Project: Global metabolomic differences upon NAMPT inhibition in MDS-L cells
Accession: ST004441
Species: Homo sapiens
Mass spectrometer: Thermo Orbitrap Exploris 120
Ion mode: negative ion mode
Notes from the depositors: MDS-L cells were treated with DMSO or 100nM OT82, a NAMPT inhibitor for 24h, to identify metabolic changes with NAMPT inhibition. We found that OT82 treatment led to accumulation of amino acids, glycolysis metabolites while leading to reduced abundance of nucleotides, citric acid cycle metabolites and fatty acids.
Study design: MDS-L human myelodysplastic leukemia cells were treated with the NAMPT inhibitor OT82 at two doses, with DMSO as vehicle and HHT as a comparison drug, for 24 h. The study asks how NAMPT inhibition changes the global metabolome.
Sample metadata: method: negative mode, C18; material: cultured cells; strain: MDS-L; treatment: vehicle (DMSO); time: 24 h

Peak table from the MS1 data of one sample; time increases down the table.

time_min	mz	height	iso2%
1.79	217.108	9.3e4	-
1.79	427.197	5.6e4	-
1.79	441.177	4.7e4	-
1.79	191.056	4.5e4	-
1.79	341.124	4.4e4	-
1.79	411.166	4.3e4	-
1.79	427.161	3.6e4	-
1.79	367.140	3.4e4	-
1.79	137.036	3.2e4	-
1.79	473.203	3.1e4	-
1.79	194.045	1.9e5	-
1.79	285.171	1.3e5	-
1.79	573.177	1.1e5	-
1.79	271.166	7.2e4	-
1.79	285.182	7.2e4	-
1.79	231.160	6.4e4	-
1.79	425.182	5.7e4	-
1.79	249.032	5.7e4	-
1.79	397.187	5.6e4	-
1.79	383.171	5.6e4	-
1.79	323.150	5.3e4	-
1.79	339.145	4.8e4	-
1.79	455.192	4.7e4	-
1.79	309.134	4.3e4	-
1.79	203.129	4.3e4	-
1.79	397.150	3.9e4	-
1.79	376.125	3.5e4	-
1.79	513.234	3.4e4	-
1.79	515.250	2.8e4	-
1.79	404.120	2.7e4	-
1.80	165.056	1.8e5	-
1.80	275.150	1.7e5	-
1.80	356.104	5.9e4	-
1.80	244.985	5.8e4	-
1.80	443.192	5.0e4	-
1.80	411.202	4.5e4	-
1.80	318.120	4.2e4	-
1.80	395.171	3.9e4	-
1.80	381.192	3.8e4	-
1.80	346.114	3.3e4	-
1.80	499.219	3.2e4	-
1.80	381.156	3.1e4	-
1.80	199.061	2.9e4	-
1.80	471.187	2.9e4	-
1.80	227.129	2.1e5	-
1.80	301.072	1.7e5	-
1.80	234.064	1.6e5	-
1.80	71.014	6.9e4	-
1.80	471.223	4.8e4	-
1.80	457.208	4.8e4	-
1.80	157.051	4.4e4	-
1.80	360.130	3.7e4	-
1.80	485.203	3.6e4	-
1.80	425.218	3.4e4	-
1.80	362.146	3.1e4	-
1.81	257.139	3.6e5	-
1.81	236.096	2.9e5	-
1.81	376.219	1.6e5	-
1.81	218.986	1.6e5	-
1.81	262.976	9.3e4	-
1.81	325.166	9.0e4	-
1.81	456.180	8.3e4	-
1.81	369.192	6.9e4	-
1.81	193.090	6.7e4	-
1.81	441.213	5.1e4	-
1.81	439.197	4.9e4	-
1.81	383.207	4.8e4	-
1.81	94.030	3.9e4	-
1.81	483.224	3.5e4	-
1.81	404.156	3.1e4	-
1.81	373.223	3.0e4	-
1.81	301.166	2.9e5	-
1.81	245.139	2.2e5	-
1.81	401.241	1.6e5	-
1.81	269.140	1.6e5	-
1.81	384.250	1.6e5	-
1.81	355.110	1.4e5	-
1.81	398.266	1.3e5	-
1.81	247.072	1.3e5	-
1.81	201.077	1.1e5	-
1.81	122.025	8.4e4	-
1.81	483.152	8.2e4	-
1.81	323.090	8.2e4	-
1.81	347.135	7.5e4	-
1.81	242.070	7.3e4	-
1.81	277.123	6.7e4	-
1.81	413.218	5.6e4	-
1.81	443.228	4.5e4	-
1.81	485.239	4.3e4	-
1.81	455.229	3.9e4	-
1.82	497.167	3.9e5	-
1.82	249.078	3.7e5	-
1.82	173.118	2.9e5	-
1.82	514.325	2.3e5	-
1.82	273.134	2.0e5	-
1.82	511.350	1.8e5	-
1.82	497.335	1.2e5	-
1.82	283.155	1.1e5	-
1.82	519.149	1.0e5	-
1.82	301.202	8.8e4	-
1.82	333.192	7.0e4	-
1.82	261.098	5.9e4	-
1.82	427.234	5.3e4	-
1.82	367.176	5.2e4	-
1.82	457.244	5.2e4	-
1.82	337.106	4.7e4	-
1.82	391.161	4.3e4	-
1.82	473.239	3.9e4	-
1.82	293.140	2.9e4	-
1.82	273.127	2.7e5	-
1.82	312.973	2.1e5	-
1.82	600.390	2.1e5	-
1.82	569.265	1.6e5	-
1.82	279.127	1.4e5	-
1.82	289.166	1.1e5	-
1.82	285.126	9.4e4	-
1.82	627.409	9.3e4	-
1.82	301.121	9.0e4	-
1.82	73.030	9.0e4	-
1.82	339.181	6.8e4	-
1.82	333.119	6.7e4	-
1.82	219.088	5.9e4	-
1.82	281.143	5.8e4	-
1.82	682.348	5.6e4	-
1.82	511.183	5.0e4	-
1.82	237.077	4.1e4	-
1.82	217.072	4.0e4	-
1.83	287.114	2.4e5	-
1.83	303.145	1.7e5	-
1.83	180.056	8.3e4	-
1.83	498.289	8.1e4	-
1.83	162.046	7.9e4	-
1.83	389.145	7.6e4	-
1.83	237.113	5.6e4	-
1.83	181.053	5.2e4	-
1.83	235.101	4.9e4	-
1.83	163.025	4.7e4	-
1.83	242.148	4.1e4	-
1.83	80.002	4.0e4	-
1.83	453.212	3.9e4	-
1.83	129.019	3.6e4	-
1.83	259.191	3.6e4	-
1.83	345.155	2.9e5	-
1.83	389.182	1.8e5	-
1.83	333.156	1.6e5	-
1.83	243.124	1.6e5	-
1.83	157.069	1.3e5	-
1.83	93.001	1.1e5	-
1.83	113.024	9.5e4	-
1.83	122.025	7.8e4	-
1.83	262.096	7.4e4	-
1.83	344.979	7.0e4	-
1.83	195.066	6.7e4	-
1.83	207.051	6.6e4	-
1.83	381.132	6.3e4	-
1.83	258.171	5.2e4	-
1.83	225.062	4.9e4	-
1.83	469.244	3.8e4	-
1.83	115.076	2.7e5	-
1.83	365.137	1.8e5	-
1.83	259.119	1.3e5	-
1.83	359.135	1.2e5	-
1.83	211.061	1.0e5	-
1.83	321.111	9.7e4	-
1.83	225.077	7.6e4	-
1.83	448.307	6.9e4	-
1.83	245.176	6.0e4	-
1.83	405.177	4.6e4	-
1.83	295.155	4.5e4	-
1.83	385.223	4.2e4	-
1.83	209.118	3.7e4	-
1.84	175.080	2.2e5	-
1.84	375.166	1.8e5	-
1.84	249.153	1.3e5	-
1.84	389.218	1.2e5	-
1.84	273.098	1.2e5	-
1.84	209.082	7.7e4	-
1.84	573.292	6.8e4	-
1.84	263.060	5.1e4	-
1.84	116.072	4.3e4	-
1.84	397.223	3.9e4	-
1.84	429.249	3.2e4	-
1.84	101.024	3.5e5	-
1.84	185.082	2.8e5	-
1.84	289.129	1.8e5	-
1.84	329.124	1.7e5	-
1.84	307.095	1.4e5	-
1.84	343.176	1.3e5	-
1.84	361.150	1.1e5	-
1.84	379.116	6.5e4	-
1.84	325.148	6.4e4	-
1.84	181.051	6.2e4	-
1.84	65.015	5.7e4	-
1.84	449.150	5.6e4	-
1.84	111.009	4.3e4	-
1.84	68.996	3.9e4	-
1.84	237.150	3.7e4	-
1.85	317.124	3.9e5	-
1.85	353.032	2.7e5	-
1.85	300.043	2.7e5	-
1.85	345.050	2.1e5	-
1.85	377.022	1.6e5	-
1.85	283.111	1.3e5	-
1.85	227.093	1.1e5	-
1.85	297.171	8.7e4	-
1.85	315.109	7.8e4	-
1.85	167.071	7.0e4	-
1.85	342.001	6.7e4	-
1.85	303.051	6.2e4	-
1.85	313.202	5.9e4	-
1.85	392.156	5.6e4	-
1.85	311.186	5.1e4	-
1.85	427.219	5.0e4	-
1.85	282.083	4.9e4	-
1.85	223.101	4.8e4	-
1.85	89.024	1.8e5	-
1.85	175.062	1.4e5	-
1.85	423.179	1.3e5	-
1.85	305.124	1.2e5	-
1.85	377.182	1.2e5	-
1.85	124.040	1.1e5	-
1.85	303.109	1.1e5	-
1.85	199.098	9.6e4	-
1.85	303.181	8.6e4	-
1.85	587.307	8.5e4	-
1.85	160.038	8.2e4	-
1.85	380.051	7.9e4	-
1.85	381.047	6.8e4	-
1.85	254.176	6.6e4	-
1.85	135.044	6.5e4	-
1.85	357.228	6.0e4	-
1.85	157.051	6.0e4	-
1.85	367.134	5.6e4	-
1.85	450.198	5.6e4	-
1.85	128.960	5.2e4	-
1.85	223.098	5.2e4	-
1.85	111.045	5.1e4	-
1.85	247.119	4.4e4	-
1.85	117.056	3.8e4	-
1.86	257.103	3.6e5	-
1.86	387.202	3.1e5	-
1.86	315.137	3.0e5	-
1.86	241.108	2.2e5	-
1.86	394.976	1.8e5	-
1.86	271.155	1.5e5	-
1.86	363.166	1.4e5	-
1.86	255.160	1.4e5	-
1.86	273.171	1.3e5	-
1.86	194.906	1.1e5	-
1.86	355.029	1.1e5	-
1.86	353.137	1.1e5	-
1.86	265.142	1.1e5	-
1.86	267.160	9.9e4	-
1.86	293.080	7.6e4	-
1.86	403.161	7.2e4	-
1.86	377.076	6.5e4	-
1.86	327.109	6.2e4	-
1.86	351.121	5.8e4	-
1.86	437.158	5.0e4	-
1.86	311.114	4.1e4	-
1.86	343.140	3.3e5	-
1.86	297.134	3.1e5	-
1.86	324.179	3.0e5	-
1.86	87.009	2.7e5	-
1.86	259.155	2.7e5	-
1.86	201.113	2.1e5	-
1.86	403.234	2.0e5	-
1.86	264.158	1.8e5	-
1.86	305.161	1.6e5	-
1.86	115.040	1.3e5	-
1.86	278.153	1.2e5	-
1.86	429.213	1.2e5	-
1.86	343.125	1.0e5	-
1.86	269.103	9.9e4	-
1.86	367.032	9.0e4	-
1.86	101.061	8.6e4	-
1.86	163.076	8.6e4	-
1.86	339.163	7.1e4	-
1.86	213.077	6.9e4	-
1.86	357.014	6.5e4	-
1.86	302.132	6.0e4	-
1.86	393.132	5.9e4	-
1.86	346.975	5.1e4	-
1.86	409.163	5.1e4	-
1.86	461.239	5.1e4	-
1.86	259.082	5.0e4	-
1.86	349.106	4.9e4	-
1.86	401.145	4.4e4	-
1.86	380.156	4.1e4	-
1.87	357.155	2.4e5	-
1.87	300.135	1.6e5	-
1.87	327.164	1.2e5	-
1.87	493.230	1.1e5	-
1.87	385.150	8.4e4	-
1.87	572.211	8.4e4	-
1.87	197.118	8.4e4	-
1.87	297.065	8.3e4	-
1.87	356.016	7.2e4	-
1.87	223.064	6.8e4	-
1.87	341.124	6.4e4	-
1.87	183.066	5.4e4	-
1.87	406.135	4.8e4	-
1.87	137.036	4.1e4	-
1.87	130.965	3.8e4	-
1.87	276.058	2.6e5	-
1.87	267.073	2.2e5	-
1.87	209.155	1.7e5	-
1.87	281.088	1.4e5	-
1.87	225.150	8.8e4	-
1.87	197.082	8.6e4	-
1.87	433.208	7.6e4	-
1.87	459.260	7.1e4	-
1.87	181.087	6.8e4	-
1.87	338.060	5.3e4	-
1.87	143.035	5.0e4	-
1.87	389.068	4.9e4	-
1.87	111.020	4.5e4	-
1.87	276.054	3.8e5	43
1.87	375.202	2.1e5	-
1.87	307.065	1.2e5	-
1.87	329.197	1.1e5	-
1.87	445.245	1.1e5	-
1.87	355.018	1.0e5	-
1.87	333.111	8.1e4	-
1.87	104.954	7.6e4	-
1.87	345.119	7.2e4	-
1.87	344.143	5.5e4	-
1.87	375.130	5.5e4	-
1.87	355.213	5.4e4	-
1.87	76.969	5.0e4	-
1.87	349.187	4.0e4	-
1.87	475.219	3.5e4	-
1.88	241.144	3.4e5	-
1.88	339.003	3.0e5	-
1.88	121.030	2.7e5	-
1.88	302.073	2.6e5	-
1.88	215.092	2.2e5	-
1.88	321.081	2.0e5	-
1.88	320.190	1.5e5	-
1.88	156.991	1.5e5	-
1.88	249.113	1.4e5	-
1.88	601.323	1.3e5	-
1.88	222.067	8.8e4	-
1.88	177.092	8.7e4	-
1.88	193.087	7.1e4	-
1.88	458.988	7.1e4	-
1.88	297.098	5.9e4	-
1.88	99.009	5.8e4	-
1.88	294.083	5.4e4	-
1.88	139.076	5.1e4	-
1.88	153.056	4.9e4	-
1.88	459.187	4.9e4	-
1.88	481.221	4.7e4	-
1.88	99.045	1.6e5	-
1.88	155.071	1.5e5	-
1.88	341.179	1.1e5	-
1.88	311.150	9.9e4	-
1.88	195.103	9.1e4	-
1.88	419.192	8.5e4	-
1.88	445.138	8.0e4	-
1.88	363.202	7.6e4	-
1.88	209.004	6.7e4	-
1.88	487.255	6.5e4	-
1.88	489.234	6.1e4	-
1.88	395.192	5.6e4	-
1.88	194.989	4.9e4	-
1.88	461.203	4.3e4	-
1.88	142.051	3.9e4	-
1.88	179.071	3.8e4	-
1.89	317.197	2.6e5	-
1.89	462.963	2.4e5	-
1.89	313.129	2.3e5	-
1.89	401.182	1.8e5	-
1.89	211.134	1.1e5	-
1.89	267.124	1.0e5	-
1.89	418.974	9.5e4	-
1.89	321.156	9.4e4	-
1.89	399.166	9.2e4	-
1.89	433.244	8.8e4	-
1.89	308.099	7.7e4	-
1.89	251.129	4.6e4	-
1.89	350.109	4.2e4	-
1.89	331.176	1.8e5	-
1.89	283.119	1.4e5	-
1.89	253.108	1.2e5	-
1.89	283.137	1.1e5	-
1.89	445.208	9.3e4	-
1.89	391.197	8.0e4	-
1.89	295.137	6.5e4	-
1.89	503.286	5.3e4	-
1.89	130.087	4.8e4	-
1.89	301.202	4.5e4	-
1.89	265.108	4.1e4	-
1.89	407.192	4.1e4	-
1.90	295.119	1.4e5	-
1.90	554.346	1.2e5	-
1.90	146.025	1.2e5	-
1.90	145.051	9.1e4	-
1.90	415.161	8.0e4	-
1.90	717.064	7.4e4	-
